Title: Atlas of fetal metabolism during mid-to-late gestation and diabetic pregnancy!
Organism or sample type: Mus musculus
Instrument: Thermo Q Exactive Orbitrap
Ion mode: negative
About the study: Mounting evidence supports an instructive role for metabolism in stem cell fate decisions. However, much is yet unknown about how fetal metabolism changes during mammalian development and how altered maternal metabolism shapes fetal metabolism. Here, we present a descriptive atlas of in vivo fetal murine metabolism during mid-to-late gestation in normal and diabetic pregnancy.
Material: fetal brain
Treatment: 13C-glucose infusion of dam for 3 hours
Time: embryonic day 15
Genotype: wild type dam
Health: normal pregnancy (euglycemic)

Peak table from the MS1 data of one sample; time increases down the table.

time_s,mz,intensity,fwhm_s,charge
1136,154.9351,6.4e4,28,-
1136,514.6819,6.2e4,41,-
1136,522.7526,6.1e4,27,-
1136,154.9650,6.1e4,27,-
1136,160.9238,6.0e4,27,-
1136,236.9582,5.9e4,24,-
1136,72.9704,5.9e4,24,-
1136,340.8121,5.5e4,24,-
1136,100.9632,5.4e4,38,-
1136,116.9656,5.1e4,28,-
1136,115.0152,4.9e4,34,-
1136,638.6825,4.8e4,34,-
1136,236.8186,4.8e4,24,-
1136,97.9635,4.8e4,27,-
1136,154.8924,4.5e4,20,-
1136,314.8501,4.3e4,69,-
1136,138.9578,4.1e4,34,-
1136,182.9967,4.0e4,90,-
1136,154.9209,4.0e4,21,-
1136,517.7179,3.9e4,31,-
1136,182.9020,3.9e4,24,-
1136,598.7284,3.8e4,24,-
1136,577.6872,3.7e4,17,-
1136,276.8944,3.5e4,31,-
1136,150.9457,3.5e4,31,-
1136,158.9104,3.3e4,24,-
1136,238.8841,3.3e4,35,-
1136,220.9218,3.2e4,27,-
1136,354.8271,3.1e4,28,-
1136,140.0185,2.9e4,34,-
1136,118.9909,2.7e4,34,-
1136,714.5950,2.7e4,31,-
1136,240.8626,2.5e4,17,-
1136,158.9359,2.5e4,48,-
1136,139.9922,2.4e4,24,-
1136,482.7987,2.4e4,20,-
1136,220.9274,2.3e4,49,-
1136,118.9417,2.1e4,34,-
1136,198.9230,1.9e4,17,-
1140,156.9382,7.9e4,90,-
1140,202.9169,7.5e4,66,-
1140,72.9852,7.3e4,34,-
1140,674.6399,7.2e4,52,-
1140,432.7364,5.4e4,45,-
1140,160.9372,3.3e4,17,-
1140,210.8807,3.0e4,17,-
1140,566.6967,3.0e4,31,-
1140,758.6218,3.0e4,41,-
1140,616.6749,2.2e4,42,-
1140,96.0094,2.2e4,34,-
1140,872.4872,2.1e4,48,-
1140,95.9945,2.0e4,24,-
1140,120.9604,2.0e4,38,-
1140,552.6759,2.0e4,38,-
1140,198.9423,1.9e4,14,-
1143,116.9251,2.6e5,41,-
1143,182.9903,9.5e4,45,-
1143,116.9666,6.1e4,28,-
1143,160.8954,6.0e4,17,-
1143,116.9759,6.0e4,35,-
1143,578.6861,2.8e4,35,-
1147,182.8985,9.9e4,28,-
1150,72.9709,2.9e4,24,-
1150,516.7193,2.8e4,45,-
1150,509.7312,2.1e4,28,-
1150,677.6434,1.7e4,18,-
1154,712.5959,2.6e4,49,-
1154,94.9687,2.0e4,48,-
1154,736.5747,1.8e4,28,-
1157,182.9349,9.5e4,35,-
1157,182.9795,2.8e4,104,-
1157,95.0037,2.2e4,79,-
1157,628.6634,1.7e4,24,-
1161,184.8915,2.5e4,31,-
1164,182.9546,8.9e4,205,-
1175,182.9371,1.1e5,28,-
1175,116.9271,3.5e4,45,-
1175,184.9514,3.1e4,77,-
1175,396.7951,1.8e4,35,-
1175,470.7603,1.7e4,35,-
1175,117.9533,1.5e4,49,-
1178,183.0277,1.1e5,35,-
1178,185.0270,3.8e4,79,-
1182,254.8621,4.4e4,87,-
1182,294.8507,2.3e4,63,-
1182,370.8038,2.2e4,45,-
1182,336.8080,1.8e4,31,-
1182,270.8481,1.5e4,35,-
1185,182.9875,8.6e4,32,-
1185,380.8215,1.9e4,56,-
1185,272.8369,1.5e4,35,-
1188,182.8982,1.0e5,17,-
1188,184.8942,3.3e4,46,-
1188,94.9691,2.2e4,136,-
1188,94.9546,2.1e4,49,-
1188,184.9684,1.9e4,35,-
1188,266.8921,1.8e4,38,-
1192,360.8245,2.3e4,31,-
1192,376.7984,2.0e4,49,-
1192,386.8256,1.5e4,32,-
1192,123.9451,1.5e4,28,-
1196,210.9251,5.6e4,46,-
1196,216.9302,4.6e4,35,-
1196,278.8768,3.0e4,28,-
1196,185.0280,2.9e4,32,-
1196,222.9100,2.3e4,28,-
1196,448.7887,2.1e4,35,-
1196,320.8332,1.8e4,28,-
1196,292.8743,1.6e4,50,-
1199,326.8507,7.1e4,32,-
1199,250.9180,2.6e4,35,-
1199,344.8511,2.4e4,53,-
1199,366.8431,2.3e4,32,-
1199,282.9025,2.2e4,32,-
1199,408.8069,1.5e4,25,-
1203,244.9051,1.2e5,50,-
1203,270.8926,6.2e4,46,-
1203,238.8883,4.9e4,57,-
1203,330.8590,3.3e4,32,-
1203,192.9147,1.6e4,39,-
1203,101.9795,1.5e4,39,-
1206,370.8516,3.4e4,71,-
1206,432.8149,1.5e4,35,-
1206,327.9843,1.5e4,53,-
1206,174.9169,1.5e4,64,-
1206,352.8402,1.5e4,71,-
1210,310.8769,4.8e4,71,-
1210,184.9887,3.1e4,67,-
1210,288.8946,3.0e4,175,-
1210,392.8336,2.3e4,46,-
1210,304.8598,1.8e4,43,-
1210,118.0076,1.7e4,210,-
1213,122.9662,1.9e5,25,-
1213,350.8693,2.4e4,42,-
1217,120.9709,1.9e5,486,-
1220,182.9365,1.0e5,74,-
1220,94.9820,1.6e4,50,-
1227,182.9562,8.6e4,164,-
1227,276.9256,2.0e4,146,-
1227,224.9147,1.5e4,164,-
1231,122.9662,2.1e5,94,-
1231,184.9517,2.6e4,199,-
1235,182.8966,1.0e5,28,-
1242,183.0273,9.1e4,39,-
1242,200.9564,5.0e4,167,-
1242,182.9799,2.0e4,60,-
1242,78.9576,1.7e4,264,-
1245,118.9501,1.5e4,178,-
1249,184.8920,3.2e4,49,-
1249,276.9008,2.2e4,164,-
1252,183.0310,5.3e4,39,-
1252,133.0170,1.5e4,206,-
1259,176.9408,2.3e4,153,-
1266,354.8777,6.6e4,174,-
1270,158.9427,2.0e4,171,-
1270,334.8945,1.6e4,167,-
1273,160.9635,2.2e4,164,-
1273,255.9180,1.8e4,167,-
1277,182.9304,5.6e4,49,-
1277,336.8672,3.4e4,194,-
1280,182.8985,1.0e5,34,-
1280,154.9584,6.1e4,185,-
1280,182.9986,2.2e4,123,-
1280,266.9287,2.1e4,157,-
1280,232.9363,1.5e4,143,-
1284,178.9745,2.5e4,167,-
1284,315.8847,1.9e4,167,-
1284,194.9633,1.6e4,154,-
1284,388.8528,1.5e4,178,-
1287,194.9513,1.1e5,164,-
1287,314.8853,9.7e4,184,-
1291,254.9185,1.6e5,171,-
1291,182.9379,9.4e4,31,-
1291,182.9905,9.2e4,73,-
1291,294.9108,4.2e4,164,-
1291,376.8597,3.7e4,170,-
1291,173.9689,1.6e4,167,-
1294,184.9881,3.0e4,62,-
1294,252.9434,2.5e4,164,-
1297,183.0295,1.1e5,48,-
1297,154.9709,3.7e4,164,-
1297,185.0266,3.3e4,101,-
1297,372.8755,2.0e4,164,-
1297,123.9451,1.5e4,139,-
1301,254.9302,2.2e4,157,-
1301,212.9495,1.8e4,146,-
1304,328.9242,2.0e5,184,-
1304,134.9842,5.6e4,171,-
1308,410.8344,1.5e4,171,-
1315,184.8921,2.8e4,34,-
1315,232.9488,2.4e4,160,-
1315,184.9303,2.0e4,59,-
1318,234.9441,3.5e4,167,-
1318,251.9465,2.9e4,160,-
1321,148.0503,2.0e4,69,-
1325,75.0073,2.1e5,31,-
1325,168.9600,3.3e4,160,-
1325,329.9237,3.2e4,180,-
1325,234.9319,1.6e4,177,-
1328,332.8955,4.9e4,177,-
